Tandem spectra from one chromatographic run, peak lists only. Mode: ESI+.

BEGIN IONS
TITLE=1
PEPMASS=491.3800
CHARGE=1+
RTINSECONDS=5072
297.175 6
303.281 6
389.336 6
391.330 7
392.244 12
403.287 14
417.299 13
431.363 48
433.241 17
434.246 7
435.227 10
446.397 10
449.794 13
455.306 17
472.744 9
473.439 100
474.366 18
482.885 10
END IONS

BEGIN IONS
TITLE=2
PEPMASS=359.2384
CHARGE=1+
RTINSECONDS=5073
123.135 11
137.098 8
197.027 11
211.053 9
236.976 9
255.017 8
271.174 30
285.090 18
299.150 25
300.061 9
301.218 9
313.305 12
314.199 20
317.153 12
323.223 10
324.293 8
341.275 100
342.184 60
END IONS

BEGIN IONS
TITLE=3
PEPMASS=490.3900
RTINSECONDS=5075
123.097 11
330.364 9
357.376 8
391.251 100
402.294 21
403.305 11
405.392 9
430.367 33
432.325 23
433.373 16
444.687 13
445.440 51
450.101 29
454.253 26
455.249 27
472.237 100
473.333 76
481.936 13
END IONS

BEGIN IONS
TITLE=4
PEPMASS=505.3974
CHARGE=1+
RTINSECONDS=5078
269.137 11
283.012 10
361.335 9
389.358 7
393.335 7
411.368 7
417.374 9
421.495 7
443.460 8
445.219 27
446.119 11
447.221 30
460.377 11
486.488 8
487.439 100
488.384 35
496.837 10
505.401 56
END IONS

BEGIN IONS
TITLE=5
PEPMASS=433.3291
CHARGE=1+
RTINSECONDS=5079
98.984 100
149.022 42
208.952 12
210.949 15
238.999 3
END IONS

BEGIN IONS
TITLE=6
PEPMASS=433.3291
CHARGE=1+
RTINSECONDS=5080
85.088 29
99.088 15
127.050 54
141.031 63
148.990 17
210.951 9
275.089 100
289.172 76
293.132 23
307.132 22
319.026 6
320.912 52
321.972 4
322.931 36
373.183 6
414.499 6
415.336 23
416.315 7
END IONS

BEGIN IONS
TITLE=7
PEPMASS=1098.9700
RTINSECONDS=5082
645.372 4
696.906 4
875.878 5
893.141 5
897.032 6
898.936 7
904.027 5
904.992 100
913.827 7
930.770 4
969.572 5
1010.745 6
1038.987 8
1056.973 4
1064.241 5
1080.172 4
1081.036 91
1082.358 14
END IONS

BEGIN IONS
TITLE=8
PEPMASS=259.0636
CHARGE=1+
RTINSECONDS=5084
123.125 6
142.957 8
147.172 6
149.182 9
151.109 9
156.971 13
163.134 8
175.158 8
185.097 18
199.164 27
201.097 8
213.118 7
214.209 6
216.963 58
230.901 11
240.270 10
241.139 100
242.172 48
END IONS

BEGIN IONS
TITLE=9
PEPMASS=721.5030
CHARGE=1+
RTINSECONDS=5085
92.965 6
116.116 7
160.933 5
184.072 100
185.075 17
195.099 8
197.077 8
237.110 7
338.273 6
382.127 6
429.927 5
486.938 5
545.616 5
632.160 6
691.417 7
END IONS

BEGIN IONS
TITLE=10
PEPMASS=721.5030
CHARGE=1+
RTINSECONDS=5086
184.036 23
517.317 12
533.435 24
535.398 14
578.656 15
589.434 20
623.590 14
633.451 22
636.320 18
647.603 17
661.473 100
662.457 15
663.576 21
676.052 13
677.562 15
687.560 15
703.448 89
704.469 28
END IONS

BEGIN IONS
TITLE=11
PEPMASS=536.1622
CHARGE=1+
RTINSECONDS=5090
100.112 5
147.065 5
149.044 58
167.054 13
221.083 12
223.062 11
225.041 3
239.093 5
281.050 79
299.060 100
326.964 5
341.016 11
344.975 22
355.067 2
359.027 15
415.035 43
417.854 6
476.869 8
END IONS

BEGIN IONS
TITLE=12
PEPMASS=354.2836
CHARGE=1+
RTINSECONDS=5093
103.054 100
175.060 75
336.376 8
337.240 34
END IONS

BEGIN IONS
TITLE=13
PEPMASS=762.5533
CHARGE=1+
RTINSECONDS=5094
100.112 100
184.072 77
185.076 3
495.263 8
551.325 13
607.388 11
663.451 2
END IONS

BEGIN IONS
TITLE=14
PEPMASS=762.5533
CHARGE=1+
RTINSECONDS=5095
183.994 14
505.271 2
577.589 3
607.483 7
663.459 100
664.449 3
702.559 4
704.615 2
743.930 3
744.742 7
745.791 6
END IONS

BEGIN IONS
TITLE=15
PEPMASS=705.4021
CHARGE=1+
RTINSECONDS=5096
104.907 6
123.041 6
137.056 8
173.075 5
181.083 18
184.072 52
195.098 12
197.078 10
211.093 7
255.118 11
259.064 100
265.140 6
327.078 16
448.130 5
453.219 11
460.682 7
469.328 11
579.357 10
END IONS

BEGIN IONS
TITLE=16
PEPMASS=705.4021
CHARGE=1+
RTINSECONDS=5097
184.128 2
259.121 50
469.399 100
515.427 2
547.406 2
559.471 4
575.414 3
579.536 7
617.491 3
631.565 4
644.919 2
645.646 10
647.424 5
661.516 2
673.545 2
686.832 2
687.708 15
688.686 3
END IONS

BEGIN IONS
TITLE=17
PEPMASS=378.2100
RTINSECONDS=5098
97.117 11
99.120 15
111.063 9
113.110 15
115.087 14
123.039 18
248.180 15
289.323 14
318.250 23
319.261 11
320.089 18
332.287 12
336.317 9
342.269 18
343.312 18
359.430 28
360.322 100
361.282 70
END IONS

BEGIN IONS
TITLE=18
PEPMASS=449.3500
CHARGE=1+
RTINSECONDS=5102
85.062 26
86.077 16
99.084 23
140.996 70
142.059 65
143.117 15
289.141 38
290.115 100
291.102 79
307.154 10
308.200 22
309.236 40
361.239 11
389.257 29
413.385 9
431.371 78
432.246 11
433.056 13
END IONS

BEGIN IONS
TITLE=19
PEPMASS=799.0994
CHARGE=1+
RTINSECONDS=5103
183.990 16
541.502 12
595.536 12
605.153 26
669.559 12
710.851 13
711.745 13
714.290 12
738.780 18
739.746 100
740.683 42
741.691 24
755.597 31
763.079 19
763.769 14
780.857 83
781.781 98
782.652 22
END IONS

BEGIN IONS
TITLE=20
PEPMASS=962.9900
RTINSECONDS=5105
311.292 28
663.753 28
678.728 16
769.093 54
774.893 16
814.564 15
843.649 16
858.849 13
872.065 17
874.634 25
878.506 16
899.985 14
902.831 31
904.993 100
926.931 23
927.899 41
944.938 78
945.957 78
END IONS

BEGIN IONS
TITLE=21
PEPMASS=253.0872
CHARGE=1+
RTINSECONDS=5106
59.063 7
123.111 4
125.086 2
141.087 2
151.117 3
169.114 10
177.158 3
179.140 5
192.998 23
195.028 25
196.180 4
197.179 2
207.216 8
209.216 3
210.996 100
217.165 13
225.200 3
235.157 60
END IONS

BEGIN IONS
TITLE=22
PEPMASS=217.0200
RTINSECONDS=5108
81.083 4
95.079 5
111.099 5
114.093 8
115.153 14
120.954 3
133.104 5
135.107 9
143.097 8
155.158 40
157.028 100
158.052 33
173.039 59
175.047 21
175.996 61
181.180 6
185.108 9
199.062 66
END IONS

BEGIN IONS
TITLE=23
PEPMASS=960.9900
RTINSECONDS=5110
617.485 7
647.198 7
673.533 7
680.066 8
800.871 9
845.668 8
849.063 7
860.182 7
885.290 10
898.923 10
900.716 23
901.643 16
903.000 35
906.857 7
914.836 8
925.594 48
942.897 53
943.932 100
END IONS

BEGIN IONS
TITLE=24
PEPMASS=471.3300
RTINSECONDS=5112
209.132 20
251.200 18
267.193 22
270.259 24
271.322 34
281.168 37
283.135 26
325.245 32
331.256 40
341.219 34
383.237 43
386.011 21
397.300 36
411.283 64
413.148 35
426.403 21
453.320 100
454.334 30
END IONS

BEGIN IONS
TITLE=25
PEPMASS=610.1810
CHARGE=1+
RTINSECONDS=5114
100.112 3
149.044 22
167.055 5
221.083 32
225.042 3
239.093 17
255.230 2
266.997 6
281.050 17
283.262 15
285.008 42
299.060 24
311.294 2
344.974 7
355.068 100
400.982 14
415.034 10
418.992 9
END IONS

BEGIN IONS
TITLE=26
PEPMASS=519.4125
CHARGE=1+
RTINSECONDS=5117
253.143 13
255.077 9
281.107 8
327.154 12
371.267 7
387.256 11
389.219 8
420.337 11
431.353 13
445.285 18
457.448 8
459.421 41
461.276 23
474.364 10
483.347 13
501.344 100
502.324 25
503.160 11
END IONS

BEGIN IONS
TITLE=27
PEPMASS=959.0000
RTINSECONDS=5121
311.095 9
646.766 10
649.553 10
714.486 13
729.448 9
756.872 12
797.036 9
812.696 28
827.205 10
868.918 16
871.260 12
873.857 10
898.958 50
901.050 60
901.717 15
916.940 12
940.970 100
942.003 29
END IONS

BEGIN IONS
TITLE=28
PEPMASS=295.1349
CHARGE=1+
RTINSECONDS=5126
123.017 5
137.023 3
149.080 7
157.129 3
179.081 5
181.158 3
193.080 4
207.084 6
221.103 4
235.086 17
237.060 100
249.140 5
253.150 7
259.201 9
267.197 4
276.236 5
277.174 77
278.175 7
END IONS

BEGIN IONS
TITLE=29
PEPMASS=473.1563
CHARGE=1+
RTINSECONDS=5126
100.111 4
103.075 18
116.968 21
123.041 5
195.035 100
197.077 5
209.077 5
237.082 35
253.140 4
255.119 8
267.119 7
296.941 11
313.160 5
325.162 6
341.153 5
361.157 7
399.196 4
417.217 13
END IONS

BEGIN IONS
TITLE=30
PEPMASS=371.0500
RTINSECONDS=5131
129.069 23
147.016 22
195.014 28
239.155 7
241.233 25
255.133 10
259.157 99
268.255 13
269.046 7
283.134 8
294.996 11
297.030 8
311.152 17
313.167 10
329.048 100
353.263 56
354.373 11
355.109 45
END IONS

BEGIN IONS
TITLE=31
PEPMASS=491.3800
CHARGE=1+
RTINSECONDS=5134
329.223 5
361.320 5
379.308 5
392.353 8
403.372 19
417.391 11
431.422 33
432.390 6
433.326 15
435.275 10
445.491 5
446.374 7
447.422 5
450.189 8
455.363 13
473.408 100
474.392 16
482.932 11
END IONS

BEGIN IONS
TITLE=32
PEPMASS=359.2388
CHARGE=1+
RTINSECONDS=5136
123.081 12
197.128 8
211.115 23
247.184 8
255.199 11
271.163 40
285.107 25
295.143 10
299.217 36
301.123 13
303.197 12
313.311 11
314.153 12
316.973 18
323.183 8
327.230 7
341.303 100
342.209 38
END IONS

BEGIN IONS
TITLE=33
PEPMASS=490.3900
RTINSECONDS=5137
123.015 9
391.297 96
403.131 14
405.206 16
416.344 12
427.254 21
428.264 9
430.257 42
431.249 13
432.350 12
445.334 67
448.439 11
450.066 12
454.355 11
455.224 26
471.482 11
472.343 100
473.406 81
END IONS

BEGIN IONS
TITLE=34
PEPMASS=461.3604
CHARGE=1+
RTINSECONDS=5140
100.112 9
123.041 6
137.057 5
149.023 100
181.083 5
195.098 6
197.077 4
212.975 2
217.087 3
246.062 3
255.119 15
269.133 6
314.030 2
329.155 6
387.169 7
387.207 3
443.352 3
461.355 18
END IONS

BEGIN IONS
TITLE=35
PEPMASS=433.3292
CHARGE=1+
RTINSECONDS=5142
85.110 27
99.085 14
127.087 52
141.084 55
148.958 19
208.958 5
210.954 5
275.067 100
289.045 88
293.121 28
307.169 22
319.018 6
320.899 40
322.884 31
345.121 4
373.138 6
415.231 24
416.293 8
END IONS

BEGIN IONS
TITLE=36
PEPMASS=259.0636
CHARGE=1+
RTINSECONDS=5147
97.070 7
147.170 10
149.142 5
156.962 35
171.052 6
176.998 12
185.123 8
199.157 60
200.987 16
203.148 14
215.107 12
217.028 100
223.199 15
227.147 23
231.166 22
240.157 16
241.194 80
242.208 59
END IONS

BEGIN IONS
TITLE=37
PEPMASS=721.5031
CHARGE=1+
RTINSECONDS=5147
100.112 8
123.041 7
127.025 6
139.869 5
181.081 6
184.072 100
185.076 13
185.835 5
195.099 10
255.120 8
434.129 7
514.725 8
680.791 6
END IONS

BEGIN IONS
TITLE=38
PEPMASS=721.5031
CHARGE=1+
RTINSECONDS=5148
184.155 22
469.480 12
517.234 12
533.473 13
575.490 20
591.511 25
597.650 15
603.528 10
619.583 14
623.663 11
633.480 9
636.628 10
647.517 24
659.689 10
661.579 50
663.417 23
703.649 100
704.779 23
END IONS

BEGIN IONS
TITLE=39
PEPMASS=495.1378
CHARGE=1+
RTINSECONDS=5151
156.960 2
217.017 3
259.064 100
327.077 18
383.139 32
439.201 28
END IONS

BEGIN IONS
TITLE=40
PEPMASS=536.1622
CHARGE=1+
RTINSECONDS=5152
100.112 5
147.065 3
149.044 55
167.055 12
221.083 13
223.062 10
225.042 3
239.093 5
281.050 73
299.060 100
326.964 7
341.016 11
344.975 25
355.068 3
359.027 15
415.035 43
417.855 7
476.868 8
END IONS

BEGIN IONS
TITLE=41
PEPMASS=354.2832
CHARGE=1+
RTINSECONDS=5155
103.051 100
175.053 74
337.220 29
END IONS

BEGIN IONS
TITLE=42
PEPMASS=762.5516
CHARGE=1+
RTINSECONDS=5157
100.112 100
184.072 71
185.076 3
495.262 7
551.325 15
607.388 11
663.450 3
END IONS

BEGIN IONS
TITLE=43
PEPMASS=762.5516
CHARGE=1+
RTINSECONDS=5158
184.008 12
505.191 2
577.535 3
607.428 8
663.447 100
702.707 4
703.710 2
743.963 2
744.745 7
745.647 4
END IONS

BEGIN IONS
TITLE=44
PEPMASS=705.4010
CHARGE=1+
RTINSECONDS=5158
123.041 11
137.056 7
139.073 5
163.113 6
179.822 5
181.083 7
184.072 45
197.076 6
244.908 7
253.141 6
259.064 100
311.183 7
325.976 6
327.077 13
453.217 14
469.327 16
579.355 11
705.393 13
END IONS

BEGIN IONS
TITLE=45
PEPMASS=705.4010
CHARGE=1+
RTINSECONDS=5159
184.086 3
258.985 64
311.235 2
469.352 100
515.628 2
517.379 2
559.380 2
575.394 6
579.362 14
617.510 3
631.545 6
645.615 10
647.588 4
659.686 3
686.868 3
687.586 17
688.594 5
END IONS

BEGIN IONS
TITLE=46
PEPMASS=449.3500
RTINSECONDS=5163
95.086 5
109.101 6
123.080 3
123.116 7
137.131 4
149.023 11
150.026 6
151.148 3
218.984 3
285.049 3
297.681 3
325.739 3
361.305 4
387.330 3
389.237 4
389.258 3
431.344 6
449.357 100
END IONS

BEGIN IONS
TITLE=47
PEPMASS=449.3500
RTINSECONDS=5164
99.107 24
100.118 10
141.097 77
142.117 63
289.123 41
290.152 91
291.157 100
307.346 9
308.269 25
309.243 42
361.277 10
389.313 26
391.425 17
405.389 7
413.382 8
431.401 94
432.418 15
433.195 8
END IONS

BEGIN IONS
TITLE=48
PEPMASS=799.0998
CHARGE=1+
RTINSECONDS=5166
184.027 15
524.518 11
525.477 12
605.242 17
657.659 19
669.532 10
685.514 10
710.482 14
711.681 18
725.632 13
738.783 34
739.645 92
740.687 35
741.490 14
755.682 12
780.668 62
781.674 100
782.798 11
END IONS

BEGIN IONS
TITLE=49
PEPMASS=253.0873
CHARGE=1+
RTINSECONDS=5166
95.085 4
100.112 6
107.085 3
108.926 100
109.101 5
116.967 12
123.080 3
123.117 3
126.937 9
132.962 23
137.096 3
149.132 4
150.973 4
168.983 39
179.067 4
195.099 4
211.030 6
235.180 3
END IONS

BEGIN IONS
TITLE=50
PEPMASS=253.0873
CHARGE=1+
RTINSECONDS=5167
123.068 3
125.086 3
137.034 2
165.075 4
169.000 9
175.157 3
179.027 6
193.022 18
195.076 14
197.067 4
207.097 8
209.199 4
210.947 100
211.789 4
217.150 9
225.162 4
235.137 64
236.066 4
END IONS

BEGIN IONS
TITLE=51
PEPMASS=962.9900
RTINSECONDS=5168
732.500 12
758.816 16
761.284 14
772.792 10
774.932 9
803.956 10
831.475 19
878.749 13
902.871 11
903.819 12
905.040 30
905.979 11
918.798 11
926.956 14
927.856 56
945.014 65
945.934 100
946.804 9
END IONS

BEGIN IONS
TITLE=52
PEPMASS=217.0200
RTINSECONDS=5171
114.118 4
117.117 11
119.110 8
129.171 5
131.087 4
133.178 4
143.020 5
147.100 4
155.171 75
157.110 86
158.066 34
161.186 18
173.161 79
175.139 29
176.079 74
185.183 7
189.209 5
199.105 100
END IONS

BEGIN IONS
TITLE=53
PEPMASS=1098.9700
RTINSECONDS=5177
710.847 4
804.335 3
837.833 3
855.044 5
899.880 4
904.950 85
1011.262 9
1038.458 5
1039.199 9
1040.250 7
1041.040 6
1045.056 4
1064.238 3
1066.366 6
1068.881 3
1074.154 4
1081.032 100
1082.066 16
END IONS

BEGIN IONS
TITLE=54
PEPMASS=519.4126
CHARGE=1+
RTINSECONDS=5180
195.047 9
255.094 10
283.203 6
313.212 8
329.288 6
387.147 12
420.451 7
431.393 11
445.304 19
459.349 25
460.330 7
461.269 19
474.367 6
483.425 7
500.463 6
501.438 100
502.361 22
503.270 7
END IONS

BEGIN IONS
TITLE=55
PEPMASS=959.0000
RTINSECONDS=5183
617.493 9
677.923 9
828.878 9
855.170 12
870.856 8
884.694 30
885.920 10
893.144 8
899.051 40
899.894 9
901.023 21
913.803 9
915.689 11
922.821 13
923.436 11
929.736 11
940.946 100
941.852 30
END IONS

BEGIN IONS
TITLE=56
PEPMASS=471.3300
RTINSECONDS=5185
209.158 21
237.097 14
255.230 16
270.306 43
271.298 45
281.215 15
311.225 22
330.225 19
331.279 29
339.241 31
341.192 19
383.252 22
397.351 33
411.252 40
413.300 28
426.360 21
453.345 100
454.281 40
END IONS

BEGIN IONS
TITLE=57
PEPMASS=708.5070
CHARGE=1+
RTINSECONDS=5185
100.112 4
184.072 8
430.792 7
448.804 24
452.973 4
495.263 75
513.894 4
514.886 41
516.902 16
532.897 11
540.884 20
542.881 16
550.908 7
551.325 100
558.948 14
607.388 56
622.805 22
663.450 10
END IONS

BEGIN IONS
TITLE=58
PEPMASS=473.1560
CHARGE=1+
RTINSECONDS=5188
103.075 17
116.968 19
123.041 8
181.082 8
195.035 100
195.097 5
209.076 5
237.082 38
253.140 5
255.117 6
267.119 8
269.139 4
296.941 14
313.160 4
325.162 5
341.159 6
361.155 5
417.217 14
END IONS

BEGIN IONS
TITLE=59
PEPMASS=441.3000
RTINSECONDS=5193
123.094 12
237.186 15
253.129 11
259.140 13
269.245 28
283.201 23
287.283 13
309.249 16
311.141 21
315.159 21
325.269 13
353.283 17
367.226 27
381.227 43
383.277 18
405.380 22
423.344 100
424.334 29
END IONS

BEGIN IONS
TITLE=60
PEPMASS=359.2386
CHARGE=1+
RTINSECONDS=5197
122.992 16
136.995 14
181.081 9
197.107 11
211.082 13
255.134 13
271.171 27
285.145 20
296.213 10
299.171 25
301.239 8
302.177 9
313.241 16
314.216 20
317.099 12
323.217 8
341.168 100
342.206 59
END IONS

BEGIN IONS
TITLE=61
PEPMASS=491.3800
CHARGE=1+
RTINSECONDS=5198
329.322 12
391.302 6
392.374 7
403.278 19
417.364 12
419.391 7
431.357 43
433.307 22
434.445 7
435.440 11
445.537 8
446.446 12
449.983 10
455.348 12
472.575 8
473.406 100
474.366 15
483.030 7
END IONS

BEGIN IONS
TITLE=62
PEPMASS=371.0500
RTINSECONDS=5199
106.065 5
129.002 28
146.995 27
194.967 16
223.176 6
241.105 28
255.148 7
259.140 100
268.192 12
283.071 8
295.018 10
311.073 20
313.109 6
325.283 6
329.005 83
353.201 40
354.236 8
355.081 41
END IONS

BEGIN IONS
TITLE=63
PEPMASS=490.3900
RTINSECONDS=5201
391.276 50
402.151 10
403.259 11
405.288 9
430.179 30
431.218 16
432.342 31
433.222 16
437.383 9
444.272 10
445.352 46
446.336 10
450.086 13
454.230 16
455.170 22
471.551 16
472.387 100
473.288 57
END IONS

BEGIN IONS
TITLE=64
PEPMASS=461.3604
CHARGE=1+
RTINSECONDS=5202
100.112 6
109.100 2
113.882 2
123.041 4
137.056 3
149.023 100
181.082 7
183.061 4
195.098 4
197.077 5
234.956 2
255.119 17
269.135 6
329.155 6
387.168 10
389.247 5
413.224 3
461.357 18
END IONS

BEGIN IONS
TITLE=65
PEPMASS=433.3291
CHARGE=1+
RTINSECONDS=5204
85.074 36
99.020 17
127.048 61
141.047 67
148.923 20
210.864 5
238.928 5
275.026 100
289.066 100
293.093 29
307.148 29
318.939 9
320.871 54
322.853 40
373.161 5
375.230 4
415.315 20
416.251 6
END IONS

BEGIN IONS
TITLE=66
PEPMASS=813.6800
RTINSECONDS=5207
184.006 100
585.530 3
627.614 5
628.630 33
673.594 4
683.444 6
715.615 3
725.101 4
725.861 4
728.460 6
739.604 5
751.765 3
753.728 12
754.798 14
755.739 8
756.678 4
795.710 60
796.739 8
END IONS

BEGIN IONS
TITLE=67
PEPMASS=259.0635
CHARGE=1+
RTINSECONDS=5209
151.093 18
157.013 17
162.922 6
172.835 7
175.162 13
177.184 13
183.084 12
184.964 12
199.088 18
214.766 7
217.057 94
217.802 8
223.203 15
227.241 9
230.259 14
231.136 16
241.093 100
242.066 43
END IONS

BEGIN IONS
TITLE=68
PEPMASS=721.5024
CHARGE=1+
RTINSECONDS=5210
184.108 14
419.176 14
485.371 12
517.449 12
533.482 22
573.444 15
578.584 19
591.536 24
623.531 18
633.569 28
647.477 16
661.450 100
663.458 30
677.675 18
685.457 20
702.912 30
703.614 83
704.667 24
END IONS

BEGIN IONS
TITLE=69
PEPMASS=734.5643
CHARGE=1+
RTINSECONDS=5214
183.995 100
478.282 4
674.624 4
716.665 11
717.672 7
END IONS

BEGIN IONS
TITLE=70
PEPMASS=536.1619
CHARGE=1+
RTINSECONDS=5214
100.112 4
147.065 3
149.044 55
167.054 13
221.083 12
223.062 8
225.042 3
239.094 6
281.050 71
299.060 100
326.964 5
341.017 10
344.975 18
359.027 15
415.035 43
417.855 8
476.868 9
503.104 2
END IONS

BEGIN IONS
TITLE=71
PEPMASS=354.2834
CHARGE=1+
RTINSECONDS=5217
103.074 100
175.085 75
337.277 28
END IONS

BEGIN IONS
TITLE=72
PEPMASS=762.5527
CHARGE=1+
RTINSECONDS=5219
100.112 100
184.072 77
185.076 3
495.263 7
551.325 14
607.388 10
663.448 2
END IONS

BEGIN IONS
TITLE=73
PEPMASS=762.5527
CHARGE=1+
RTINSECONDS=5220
184.013 15
506.262 2
577.679 4
607.392 7
663.495 100
664.170 5
702.684 4
744.007 4
744.792 9
745.795 4
END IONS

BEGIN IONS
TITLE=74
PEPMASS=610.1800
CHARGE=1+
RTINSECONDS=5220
100.112 4
149.044 43
167.055 9
221.083 52
225.042 7
239.094 24
266.997 13
281.050 33
283.262 30
285.008 100
299.060 40
311.292 6
339.035 4
344.975 19
355.068 89
400.983 24
415.034 10
418.994 18
END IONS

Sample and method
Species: Mus musculus
Acquired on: LTQ Orbitrap Velos
Preparation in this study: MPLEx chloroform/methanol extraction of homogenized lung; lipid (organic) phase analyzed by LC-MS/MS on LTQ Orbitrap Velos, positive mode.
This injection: method: lipidomics LC-MS/MS positive mode, LTQ Orbitrap Velos; material: lung; time: 1 days; treatment: mock infection (PBS)
Project: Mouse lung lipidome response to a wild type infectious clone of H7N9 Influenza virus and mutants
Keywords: omics, lipidomics, H7N9
